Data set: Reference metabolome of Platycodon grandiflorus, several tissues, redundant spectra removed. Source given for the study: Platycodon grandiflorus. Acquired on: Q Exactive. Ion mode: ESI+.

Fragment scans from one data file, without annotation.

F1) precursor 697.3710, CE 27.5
DOMINANT, 50-100% | 697.369
MINOR, 4-15% | 81.070; 67.055
TRACE, 0-4% | 79.055; 119.086; 95.086; 95.050; 93.070; 105.070; 161.132; 91.055; 107.086; 487.367; 98.039; 109.102; 160.157; 231.895; 57.041; 83.035

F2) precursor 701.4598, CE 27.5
DOMINANT, 50-100% | 701.460
MINOR, 4-15% | 463.267
TRACE, 0-4% | 301.072; 261.185; 464.271

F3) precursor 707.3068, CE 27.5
DOMINANT, 50-100% | 287.055
MINOR, 4-15% | 288.058; 153.018

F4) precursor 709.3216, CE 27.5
DOMINANT, 50-100% | 287.055
MINOR, 4-15% | 288.058; 153.018

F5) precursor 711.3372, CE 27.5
DOMINANT, 50-100% | 287.055
MINOR, 4-15% | 288.058; 153.018

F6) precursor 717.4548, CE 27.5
DOMINANT, 50-100% | 717.455
TRACE, 0-4% | 69.189

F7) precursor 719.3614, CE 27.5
DOMINANT, 50-100% | 719.361
TRACE, 0-4% | 210.126; 208.932; 230.179

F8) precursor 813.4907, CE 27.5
DOMINANT, 50-100% | 813.490
MINOR, 4-15% | 81.071
TRACE, 0-4% | 95.086; 67.055; 69.071; 70.982; 628.739; 795.520; 204.238; 597.213; 613.534; 379.438; 57.071; 69.009; 210.178

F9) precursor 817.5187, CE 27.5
DOMINANT, 50-100% | 817.530
MINOR, 4-15% | 67.055; 93.070; 81.070
TRACE, 0-4% | 340.908; 97.029; 546.399; 537.295; 102.905; 115.077; 150.847; 85.007

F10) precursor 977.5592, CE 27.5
DOMINANT, 50-100% | 977.559
TRACE, 0-4% | 733.115; 339.032; 482.975; 77.931
